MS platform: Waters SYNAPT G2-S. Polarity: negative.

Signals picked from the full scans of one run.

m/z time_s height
331.135 148 3.3e3
153.091 148 2.7e3
332.112 148 2.3e3
230.011 152 2.1e5
250.069 152 1.3e5
335.034 152 2.6e4
137.024 152 1.8e4
259.115 152 9.6e3
347.166 152 8.3e3
429.205 152 4.7e3
242.010 157 5.0e4
193.034 157 4.7e4
299.073 157 3.5e4
215.091 157 2.1e4
343.135 157 2.0e4
199.096 157 3.8e3
329.120 157 3.6e3
131.035 157 3.6e3
243.121 157 3.3e3
237.072 157 3.1e3
468.179 157 2.2e3
103.003 157 2.1e3
201.112 160 7.6e4
345.150 160 4.2e4
347.129 160 2.3e4
341.119 160 1.0e4
389.174 160 8.6e3
447.216 160 6.9e3
146.061 160 4.9e3
360.133 160 3.7e3
375.160 160 3.7e3
416.159 160 3.6e3
413.137 160 3.4e3
379.192 160 3.2e3
225.111 160 2.5e3
335.149 160 2.3e3
203.001 165 3.1e5
123.045 165 3.2e4
350.083 165 2.9e4
230.995 165 1.4e4
415.027 165 1.3e4
308.113 165 3.3e3
187.007 169 6.6e6
107.050 169 6.4e5
396.997 169 3.7e5
615.199 169 1.7e4
113.024 173 3.2e4
192.065 173 1.7e4
182.081 173 1.1e4
173.081 173 7.1e3
637.180 173 2.2e3
397.143 177 5.7e3
373.109 180 4.0e4
359.130 180 1.6e4
489.132 180 1.3e4
557.050 180 3.8e3
227.127 180 3.4e3
419.128 180 3.3e3
375.124 185 1.1e5
255.133 185 2.9e4
397.105 185 2.4e4
401.137 185 2.2e4
403.191 185 2.1e4
145.061 185 9.5e3
447.215 185 9.3e3
199.096 185 8.6e3
287.147 185 4.3e3
221.078 185 4.1e3
335.130 185 3.4e3
233.011 185 3.2e3
215.091 185 2.6e3
427.190 189 4.7e4
401.175 189 4.6e4
431.220 189 1.4e4
343.135 189 8.9e3
165.055 189 3.8e3
263.101 189 3.6e3
469.161 189 3.4e3
495.174 189 3.0e3
223.095 189 2.9e3
267.132 194 1.2e4
212.000 194 9.8e3
239.088 194 9.5e3
243.121 194 8.9e3
178.050 194 7.2e3
349.145 194 4.4e3
478.164 194 4.3e3
445.164 194 3.8e3
357.114 194 3.5e3
381.113 194 2.8e3
303.050 194 2.6e3
443.183 194 2.4e3
497.203 194 2.4e3
333.133 194 2.3e3
555.233 194 2.2e3
321.151 197 3.2e4
425.175 197 5.4e3
341.119 197 4.1e3
361.181 197 4.0e3
233.041 197 3.8e3
256.116 197 3.8e3
429.130 197 3.2e3
185.117 197 2.8e3
389.137 197 2.8e3
201.112 197 2.7e3
439.153 202 1.3e5
363.160 202 3.2e4
403.154 202 1.4e4
507.139 202 4.5e3
425.135 202 3.4e3
285.130 202 3.3e3
431.147 202 2.8e3
255.121 202 2.3e3
269.099 202 2.3e3
459.142 205 2.2e4
393.058 205 1.0e4
429.205 205 9.8e3
481.123 205 7.3e3
383.127 205 5.7e3
477.168 205 4.0e3
471.177 205 2.9e3
303.104 209 3.6e4
453.168 209 3.2e4
361.145 209 2.2e4
323.055 209 2.0e4
371.090 209 1.8e4
449.194 209 1.0e4
447.215 209 7.6e3
253.105 209 4.4e3
127.076 209 4.1e3
219.062 214 5.9e4
248.093 214 5.6e4
153.091 214 3.3e4
229.016 214 2.6e4
425.174 214 8.5e3
385.143 214 5.8e3
347.166 214 5.0e3
385.180 214 4.7e3
141.092 214 4.6e3
185.081 214 3.4e3
287.048 214 3.2e3
269.136 214 3.2e3
179.070 214 2.7e3
405.114 214 2.5e3
421.164 214 2.4e3
411.195 214 2.4e3
387.196 217 2.5e4
269.147 217 2.0e4
245.137 217 4.3e3
407.058 217 4.0e3
455.181 217 3.7e3
243.122 222 2.4e4
265.103 222 8.7e3
207.062 222 7.5e3
433.143 222 3.2e3
333.150 222 2.4e3
399.159 225 7.8e3
381.113 225 7.6e3
459.141 230 7.1e4
481.123 230 2.6e4
385.162 230 1.7e4
445.199 230 1.0e4
283.114 230 8.1e3
383.165 230 3.6e3
222.972 230 3.5e3
239.126 230 3.1e3
549.108 230 2.3e3
513.161 230 2.2e3
445.191 234 1.0e4
263.086 234 5.8e3
449.194 234 4.8e3
377.139 234 4.1e3
259.179 234 3.8e3
197.116 234 3.1e3
261.041 234 3.0e3
303.167 234 2.9e3
399.121 234 2.9e3
325.087 234 2.7e3
229.142 234 2.7e3
359.128 237 3.2e4
183.101 237 2.0e4
427.114 237 1.1e4
555.232 237 8.0e3
389.211 237 6.9e3
457.126 237 6.6e3
201.021 237 4.4e3
473.121 237 3.5e3
245.137 237 3.0e3
499.207 237 3.0e3
479.107 237 2.9e3
495.101 237 2.7e3
425.137 242 3.0e4
217.015 242 2.3e4
217.142 242 3.8e3
137.060 242 2.4e3
227.127 242 2.4e3
401.175 245 3.5e4
383.165 245 1.1e4
469.160 245 4.6e3
532.139 245 2.9e3
343.134 245 2.9e3
451.149 245 2.6e3
287.146 245 2.6e3
265.105 250 2.4e4
241.105 250 7.1e3
540.199 250 2.7e3
453.131 250 2.3e3
187.096 254 3.9e4
209.078 254 2.0e4
447.179 254 7.4e3
125.097 254 7.3e3
361.145 254 7.3e3
375.160 254 4.0e3
539.238 254 3.4e3
277.064 254 3.0e3
485.157 258 1.1e5
507.139 258 2.3e4
396.105 258 3.0e3
425.138 258 2.7e3
373.145 262 1.4e4
370.127 262 9.5e3
433.200 262 3.3e3
431.184 262 2.7e3
455.184 265 8.7e3
385.181 265 6.9e3
183.102 265 5.9e3
153.091 265 5.2e3
219.063 265 4.1e3
359.130 265 3.8e3
477.169 265 2.5e3
349.181 265 2.4e3
427.115 265 2.3e3
269.148 270 9.8e5
337.134 270 3.4e4
251.138 270 1.8e4
145.061 270 1.6e4
127.051 270 8.3e3
389.139 270 5.1e3
243.122 270 4.3e3
429.205 270 4.3e3
405.119 270 2.9e3
411.121 270 2.3e3
345.151 274 3.8e6
413.136 274 3.9e4
715.291 274 2.6e4
485.158 274 2.6e4
137.024 274 1.7e4
445.073 274 1.2e4
361.145 274 1.0e4
411.196 274 4.1e3
285.131 274 3.5e3
444.066 274 2.8e3
405.170 279 6.0e4
347.165 279 1.1e4
427.152 279 9.4e3
267.119 279 4.0e3
507.139 279 3.0e3
327.104 279 2.3e3
385.140 282 1.4e4
425.138 282 1.0e4
201.021 282 9.6e3
217.016 282 5.5e3
203.127 282 4.2e3
407.121 282 2.2e3
269.136 287 6.3e3
363.160 287 4.8e3
259.179 287 3.6e3
345.150 290 1.7e6
413.136 290 8.6e4
389.084 290 4.5e4
781.269 290 1.4e4
481.122 290 8.6e3
383.165 290 6.9e3
223.005 290 5.4e3
429.187 290 5.1e3
444.064 290 4.8e3
429.103 290 3.7e3
549.107 290 3.6e3
403.106 290 2.7e3
490.068 290 2.3e3
513.224 294 9.1e3
319.078 294 6.4e3
199.096 299 4.0e3
387.196 299 3.3e3
137.097 299 2.6e3
181.086 299 2.2e3
387.160 302 8.6e3
381.132 302 6.2e3
145.930 302 2.3e3
279.121 302 2.3e3
425.175 307 3.9e4
335.072 307 2.0e4
357.054 307 8.0e3
433.201 307 6.7e3
493.160 307 5.8e3
229.016 307 4.1e3
185.117 307 2.2e3
477.095 310 4.7e4
243.122 310 3.1e4
265.103 310 1.4e4
455.148 310 1.4e4
499.076 310 1.3e4
361.145 310 7.1e3
360.234 310 6.6e3
385.180 315 6.5e3
425.138 315 2.7e3
471.216 318 4.2e3
407.186 318 3.1e3
174.955 322 3.7e3
285.041 322 3.5e3
383.165 327 7.4e3
405.170 327 5.3e3
273.167 327 4.3e3
112.985 327 3.4e3
199.096 330 1.2e4
409.180 330 1.1e4
221.078 330 7.4e3
473.137 335 7.7e4
495.118 335 1.5e4
541.255 335 5.9e3
475.143 335 3.5e3
185.117 335 2.5e3
445.183 335 2.4e3
439.153 338 5.2e5
461.135 338 9.4e4
239.000 338 7.4e4
159.044 338 1.4e4
339.104 338 6.6e3
449.194 338 2.5e3
383.129 338 2.3e3
385.163 338 2.3e3
377.176 343 1.3e4
155.107 343 5.4e3
400.137 343 4.1e3
399.157 343 3.8e3
383.165 347 1.2e4
385.144 347 6.7e3
401.139 347 6.1e3
213.021 347 6.0e3
451.150 347 2.3e3
347.166 350 2.7e4
473.230 350 1.3e4
415.150 350 3.6e3
423.120 350 2.4e3
541.215 350 2.4e3
198.112 355 5.2e4
381.022 355 1.1e4
435.215 355 1.1e4
243.121 355 6.8e3
401.176 355 5.8e3
409.141 355 5.0e3
265.103 355 2.5e3
434.205 355 2.2e3
345.151 358 3.2e4
387.160 358 2.4e4
199.096 358 1.8e4
385.181 358 1.1e4
413.137 358 8.6e3
449.194 358 8.3e3
477.225 358 7.8e3
461.194 358 4.0e3
610.243 358 3.8e3
429.132 358 3.8e3
283.163 358 3.3e3
245.137 358 2.7e3
445.200 363 7.0e4
317.120 363 3.8e4
363.197 363 2.2e4
361.145 363 1.5e4
427.153 363 1.4e4
259.179 363 7.8e3
513.186 363 5.6e3
479.219 363 4.8e3
269.173 363 4.6e3
593.224 363 4.1e3
141.091 363 3.5e3
425.137 363 2.6e3
386.108 363 2.4e3
452.185 367 1.8e5
201.112 367 1.2e5
453.170 367 7.6e4
411.196 367 6.3e4
383.147 367 6.0e4
431.221 367 4.9e4
439.153 367 4.3e4
223.094 367 2.6e4
139.112 367 1.1e4
407.185 367 7.8e3
479.181 367 4.9e3
403.154 367 4.7e3
507.139 367 3.6e3
499.206 367 3.1e3
336.144 367 3.0e3
199.132 367 2.3e3
185.117 367 2.2e3
431.184 372 4.0e4
527.275 372 2.3e4
537.223 372 1.2e4
387.195 372 9.1e3
508.203 372 6.8e3
